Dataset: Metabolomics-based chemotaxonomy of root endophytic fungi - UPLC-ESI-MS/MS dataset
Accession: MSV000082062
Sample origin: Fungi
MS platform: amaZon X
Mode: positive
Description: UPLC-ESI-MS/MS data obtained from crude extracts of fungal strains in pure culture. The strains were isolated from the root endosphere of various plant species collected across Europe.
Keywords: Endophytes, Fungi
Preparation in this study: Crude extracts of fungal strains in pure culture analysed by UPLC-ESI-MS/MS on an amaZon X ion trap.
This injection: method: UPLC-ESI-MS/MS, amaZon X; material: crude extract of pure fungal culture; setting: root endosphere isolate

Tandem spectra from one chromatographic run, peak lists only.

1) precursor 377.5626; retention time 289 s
{160.0456:115; 197.0690:124; 242.9938:137; 251.1418:128; 257.2382:118; 263.0474:125; 273.0616:154; 288.1027:138; 291.0488:999; 292.9745:245; 319.0706:163; 333.0349:854; 334.2097:200; 335.0873:196; 358.1082:247; 359.0854:191; 360.0412:207; 361.1640:343}

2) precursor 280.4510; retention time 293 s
{120.1021:57; 149.0331:66; 149.9778:60; 153.0703:75; 175.0542:86; 180.0202:999; 181.0089:68; 181.9967:94; 183.0105:49; 211.0590:159; 215.9906:52; 229.0020:44; 233.0528:69; 242.9585:92; 248.0418:69; 249.1458:77; 261.1463:114; 263.1805:95}

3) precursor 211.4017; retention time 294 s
{121.1463:168; 125.0455:45; 138.0539:473; 138.9906:303; 149.1384:70; 150.0511:98; 151.0535:999; 154.9902:146; 163.1454:56; 165.1518:431; 173.0611:264; 175.8963:176; 182.0827:850; 183.0531:527; 191.0510:680; 191.2240:89; 192.1244:319; 193.0482:468}

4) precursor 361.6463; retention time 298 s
{173.0798:128; 272.9768:158; 275.0795:281; 291.0150:145; 294.9886:249; 299.0739:416; 301.0610:440; 303.0296:235; 303.2028:171; 317.0743:999; 318.1039:214; 319.1198:518; 333.8165:129; 342.0594:182; 342.2735:158; 343.0769:340; 343.8186:144; 345.0953:418}

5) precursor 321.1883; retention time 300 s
{167.0777:82; 173.0405:70; 180.9993:73; 211.0340:70; 215.0598:62; 245.0731:330; 257.0644:261; 259.1332:144; 263.0890:76; 273.1185:85; 275.1129:999; 277.0844:87; 290.0260:240; 291.0788:79; 301.0744:197; 302.1362:70; 303.0798:581; 304.1437:70}

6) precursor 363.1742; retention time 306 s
{251.0075:183; 301.1121:312; 302.1346:53; 304.9597:44; 317.0417:75; 319.0354:254; 320.0155:54; 343.0854:65; 345.1001:999; 346.1705:191}

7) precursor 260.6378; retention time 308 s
{119.1034:158; 121.1009:999; 123.0564:738; 131.1472:267; 145.0676:158; 148.9925:162; 159.1270:152; 163.0095:150; 167.0191:695; 171.1287:146; 173.0241:921; 183.0825:247; 199.1404:258; 201.1402:252; 218.9802:327; 231.0902:141; 241.0812:594; 242.9964:352}

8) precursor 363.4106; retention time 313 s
{175.9693:64; 219.0843:54; 245.2720:42; 246.1779:63; 251.0209:223; 252.1229:90; 301.1672:377; 302.0871:66; 316.9667:43; 317.1197:52; 318.0876:250; 319.0948:111; 321.9116:87; 327.2952:65; 344.0372:58; 345.1114:999; 346.1467:259}

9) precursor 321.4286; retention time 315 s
{123.0867:42; 167.0992:80; 231.0939:98; 257.0354:54; 259.0774:45; 275.0999:685; 276.0800:108; 277.0766:999; 278.0657:78; 303.0988:221}

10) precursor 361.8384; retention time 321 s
{262.8973:49; 275.0605:65; 299.0692:229; 317.0844:999; 318.0963:187; 319.0822:83; 325.1644:56; 326.1030:51; 343.0555:223; 344.1076:51; 345.1125:73}

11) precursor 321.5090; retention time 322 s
{167.0595:65; 231.0910:86; 257.1328:47; 259.1288:65; 275.1143:398; 277.0879:999; 278.0929:59; 303.0720:249}

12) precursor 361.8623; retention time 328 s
{225.0219:43; 276.0240:45; 277.9906:79; 299.1019:54; 301.0963:132; 317.1290:411; 318.0701:133; 319.0878:863; 325.1262:68; 326.1315:62; 343.1681:54; 344.0842:47; 345.0789:999}

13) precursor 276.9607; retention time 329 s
{121.0543:99; 123.0527:120; 167.0677:94; 231.0880:999; 233.1313:122; 257.0890:125; 259.0644:50}

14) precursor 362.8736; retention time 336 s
{275.1157:80; 303.1007:240; 304.0129:61; 317.1465:195; 319.0890:999; 320.1549:200; 340.8055:40; 342.9619:51; 344.0443:81; 345.1337:699; 352.0761:47}

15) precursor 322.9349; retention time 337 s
{123.1113:65; 135.1326:50; 155.0691:62; 165.0816:999; 166.0990:112; 167.0614:51; 211.0373:684; 212.0228:56; 259.1627:387; 260.1382:44; 261.0978:77; 275.1014:186; 277.1061:122; 279.1498:158; 287.1199:117; 303.1376:104; 305.1019:540; 306.1047:44}

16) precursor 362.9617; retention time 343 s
{247.0001:67; 258.9892:85; 261.0989:71; 261.9255:85; 276.0780:67; 298.9955:183; 301.1024:202; 302.1130:62; 303.0341:115; 304.1109:102; 317.1121:415; 318.1341:140; 319.1057:999; 320.0577:75; 343.0920:98; 345.1293:201; 346.1160:90; 361.1302:230}

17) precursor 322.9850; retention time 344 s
{165.1030:394; 167.0418:107; 181.0666:53; 203.1181:46; 211.0080:472; 219.0982:94; 257.0711:73; 259.1082:150; 261.0924:110; 275.1361:431; 276.1168:109; 277.1060:127; 285.1075:115; 286.0876:43; 287.0815:54; 303.0894:999; 304.0829:176; 305.1129:284}

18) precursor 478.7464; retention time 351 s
{343.1163:898; 344.1200:205; 345.1076:42; 361.1161:999; 362.1088:167}

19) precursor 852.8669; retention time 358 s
{398.2631:177; 399.3880:57; 560.2943:41; 706.3669:999; 707.3870:401; 708.4267:77}

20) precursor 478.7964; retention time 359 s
{343.1047:286; 344.0764:41; 345.1035:150; 361.0848:999; 362.0681:301}

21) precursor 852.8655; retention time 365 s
{398.2989:181; 560.3691:44; 706.4023:999; 707.3440:513; 708.4215:68}

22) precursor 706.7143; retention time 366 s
{366.0736:89; 380.2228:150; 381.0788:106; 398.3229:952; 399.3341:279; 502.2417:121; 526.9595:96; 560.2887:999; 560.4539:247; 561.3146:710; 562.2788:110; 623.2094:94; 628.0227:105; 642.9503:163; 646.4015:85; 675.0845:96; 687.0232:183; 688.1031:100}

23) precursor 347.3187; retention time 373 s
{277.1386:59; 285.1456:999; 286.1288:106; 303.1332:896; 304.1334:149; 329.0834:299; 330.2275:50}

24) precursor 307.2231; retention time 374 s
{169.1178:176; 173.0713:120; 175.0424:183; 183.0759:177; 193.0477:165; 207.0651:240; 211.0731:485; 217.0513:227; 219.1099:161; 225.1137:315; 229.1051:136; 243.1054:266; 259.1487:660; 260.1414:149; 261.1281:999; 271.1222:172; 287.0975:307; 289.0797:506}

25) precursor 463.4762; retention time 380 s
{301.1480:189; 302.0529:52; 327.1792:49; 329.1284:69; 345.1150:474; 346.1194:137; 347.1016:999; 401.1467:54; 403.2033:66; 419.1812:117}

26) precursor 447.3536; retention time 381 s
{329.1085:154; 331.0736:79; 343.0955:999; 344.0701:158; 345.0787:60; 429.2039:48}

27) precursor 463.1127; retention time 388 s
{251.0305:167; 327.0895:46; 343.1023:215; 344.0804:45; 345.0951:999; 346.0691:228; 347.0808:125; 401.2191:46; 417.1387:59; 445.1487:52}

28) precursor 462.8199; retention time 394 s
{251.0002:211; 299.1224:521; 300.1147:76; 327.0335:70; 329.1053:41; 343.0773:331; 344.1043:63; 345.1075:999; 346.1219:198; 347.1079:113; 401.1092:42; 403.0734:46; 419.2829:52; 445.1604:58}

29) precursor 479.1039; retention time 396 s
{345.1592:50; 359.1101:102; 361.0869:999; 362.0977:152; 441.1926:42; 459.1530:90; 461.1273:41}

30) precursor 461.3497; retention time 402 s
{343.0866:999; 344.1078:184; 345.0870:300}

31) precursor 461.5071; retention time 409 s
{343.0861:999; 344.0855:225; 345.1003:610; 417.1251:43}

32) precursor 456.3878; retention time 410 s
{303.1205:999; 304.0989:171; 305.1061:151; 321.1515:140; 323.0814:165; 420.0245:61; 420.4324:64; 421.0546:122; 423.0048:42; 437.1512:49; 438.2089:66; 439.0933:552; 440.0618:64}

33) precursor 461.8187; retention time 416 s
{327.1225:89; 343.0933:623; 344.1366:137; 345.1112:999; 346.1226:86}

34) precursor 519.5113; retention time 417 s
{291.0258:68; 319.0492:42; 343.1048:999; 344.1165:183; 345.1588:146; 361.1118:412; 403.2556:43; 443.1739:59; 459.1332:218; 460.1169:103; 461.1338:140; 482.0668:46; 501.0748:49; 502.2104:47}

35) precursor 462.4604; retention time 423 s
{303.0743:63; 343.1008:472; 344.0924:115; 345.1119:999; 346.1086:184}

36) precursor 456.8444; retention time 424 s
{211.0755:40; 303.1075:202; 305.0959:85; 321.0947:194; 322.0793:60; 323.1413:999; 420.3191:44; 421.0630:192; 422.0753:45; 438.3397:49; 439.0414:243; 439.9517:64}

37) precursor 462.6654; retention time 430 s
{343.0988:510; 344.1312:108; 345.1138:999; 346.0912:160; 347.1105:95; 401.0903:113; 419.1651:49; 445.2096:71}

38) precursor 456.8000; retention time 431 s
{255.0783:83; 259.0941:248; 299.1467:92; 303.1249:726; 304.1227:217; 305.1273:633; 321.0841:463; 322.0741:75; 323.1333:999; 343.1372:105; 419.2376:87; 420.1302:183; 421.1052:579; 422.1260:181; 437.2327:157; 438.2104:127; 439.0524:655; 440.1114:125}

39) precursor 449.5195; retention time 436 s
{269.1476:70; 331.1393:89; 333.1652:50; 363.2104:103; 387.1956:999; 388.1671:272; 389.2345:146; 405.2280:169; 431.1830:79; 433.1234:63}

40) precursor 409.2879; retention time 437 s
{121.0881:96; 133.0224:125; 143.0124:111; 145.0565:104; 157.1811:99; 161.0970:243; 175.1566:144; 185.0825:575; 187.1636:90; 203.0807:367; 227.0978:477; 229.1000:100; 273.1523:868; 274.1189:248; 291.0922:999; 292.0122:135; 373.1422:93; 391.1877:196}

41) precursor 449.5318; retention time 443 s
{243.1795:118; 259.1364:192; 261.1525:908; 263.1293:210; 269.1246:127; 271.1504:163; 287.1726:178; 289.1971:107; 305.1047:296; 331.0851:205; 333.1420:126; 387.2104:999; 388.2076:275; 389.1672:197; 405.1968:220; 415.1129:304; 431.1508:200; 433.1538:312}

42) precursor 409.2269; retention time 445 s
{209.0408:381; 227.0870:241; 237.0993:207; 265.1216:679; 267.0954:301; 269.0512:203; 273.1616:933; 290.9505:436; 291.1388:464; 321.1462:218; 339.1260:270; 348.0551:279; 373.0432:480; 373.3073:213; 389.2386:999; 390.1893:470; 391.0869:698; 392.1880:216}

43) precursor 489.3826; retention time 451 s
{251.0291:194; 343.0705:204; 344.1192:77; 345.1329:999; 346.1611:156; 347.0916:120; 429.1329:88}

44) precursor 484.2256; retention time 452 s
{241.1288:127; 259.0613:42; 269.1570:52; 287.1145:323; 288.1246:52; 303.1121:345; 304.1243:88; 305.0747:999; 306.0796:175; 447.9894:72; 448.4586:69; 448.9662:109; 465.2306:109; 467.1660:59}

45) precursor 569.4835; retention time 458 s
{303.0077:69; 353.1501:170; 509.2111:999; 510.2295:304; 511.2669:61}

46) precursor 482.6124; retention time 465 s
{257.1371:57; 258.0830:67; 259.0801:90; 287.0585:50; 303.1031:999; 304.1015:239; 305.0680:81; 321.1061:862; 322.1260:158; 323.1094:89; 446.0131:55; 446.3004:67; 446.5186:53; 447.0140:252; 464.1806:77; 464.9854:320}

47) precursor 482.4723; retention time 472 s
{257.1309:98; 259.1212:203; 287.1176:62; 289.1682:60; 303.1140:999; 304.0646:164; 305.0974:303; 321.1012:962; 322.0802:150; 345.1694:46; 363.1192:46; 420.1583:50; 446.1482:52; 446.9951:319; 448.0709:58; 463.1687:69; 465.0258:239; 465.9992:50}

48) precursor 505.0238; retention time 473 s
{251.0292:320; 303.1456:69; 343.0977:999; 344.1154:233; 345.1163:780; 346.1344:105; 347.1580:54; 387.2133:67; 389.1677:59; 443.1266:98; 445.1535:150; 461.1505:49}

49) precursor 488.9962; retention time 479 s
{343.1031:999; 344.0751:132; 345.1297:782; 346.1271:140}

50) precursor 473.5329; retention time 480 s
{299.1350:100; 312.0152:148; 313.0554:121; 315.0776:98; 327.1822:157; 329.1053:400; 331.1248:83; 357.0840:97; 386.0351:999; 387.0548:201; 411.2039:382; 412.1530:131; 428.0484:95; 429.1392:161; 430.0446:409; 431.0221:327; 455.0659:134; 456.2188:101}

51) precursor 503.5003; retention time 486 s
{343.0971:999; 344.1104:202; 345.0938:102; 443.1528:210; 444.0748:59}

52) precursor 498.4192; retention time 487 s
{257.1253:106; 259.1158:62; 303.1163:999; 304.1375:212; 321.1099:444; 322.0759:101; 461.9311:48; 462.8486:72; 481.0892:402; 481.8539:55; 482.0869:60}

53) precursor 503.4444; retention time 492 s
{343.0977:999; 344.0718:165; 345.1220:117; 359.0748:52; 443.1830:166; 459.1712:117}

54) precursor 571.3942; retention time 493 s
{223.0266:53; 273.1022:61; 291.0510:63; 305.0400:96; 349.0453:844; 350.0840:106; 393.0429:999; 394.0208:172; 409.0228:64; 427.0975:559; 428.0817:106; 445.1683:110; 527.1489:355; 528.1205:60; 534.9584:84; 535.1636:52; 535.6963:64; 555.9397:68}

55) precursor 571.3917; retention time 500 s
{273.1337:258; 291.1347:265; 349.0917:315; 383.1727:352; 385.1293:999; 393.0150:456; 409.1183:924; 427.1416:362; 429.1952:133; 453.1505:401; 455.1508:628; 527.2227:244; 534.2250:180; 535.1049:826; 536.0901:328; 552.0800:286; 552.7374:163; 553.1880:326}

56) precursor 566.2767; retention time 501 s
{179.1038:204; 287.0264:172; 303.1033:383; 305.1144:252; 347.1347:736; 403.1315:220; 415.1337:470; 421.2151:366; 429.1659:327; 431.1393:872; 447.1355:999; 448.0760:181; 449.1487:281; 531.0781:267; 546.9490:345; 547.1961:302; 548.1516:405; 548.9447:401}

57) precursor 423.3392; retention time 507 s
{211.0864:116; 241.0548:105; 245.1234:185; 259.0986:356; 263.1603:451; 287.1311:388; 304.2196:104; 305.1057:999; 306.1593:75; 307.1554:88; 359.0870:76; 379.1277:401; 381.1300:81; 387.1708:87; 403.9255:75; 404.2037:89; 405.1604:823; 406.1864:165}

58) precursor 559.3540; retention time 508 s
{283.1092:270; 341.0831:266; 343.0984:999; 344.1013:272; 345.1146:491; 347.0778:264; 401.1624:407; 423.1331:282; 439.1330:195; 440.1663:542; 441.1247:858; 442.1239:261; 443.1019:480; 445.1305:366; 499.1932:197; 517.1780:470; 540.0842:350; 541.1132:259}

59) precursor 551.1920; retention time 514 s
{225.1415:100; 271.1022:179; 272.1116:46; 289.1106:221; 307.1009:40; 397.1172:84; 415.1462:999; 416.1257:212; 433.1116:375; 434.1086:64; 451.1110:63}

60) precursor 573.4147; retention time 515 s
{267.1114:116; 383.1279:103; 384.1178:146; 385.1848:999; 386.1813:251; 387.1670:133; 403.1719:114; 411.2327:156; 429.1877:141; 447.2243:68; 454.1246:353; 455.1179:292; 456.1805:106; 485.1497:100; 529.1436:439; 530.1318:98; 555.1827:84; 555.8038:76}
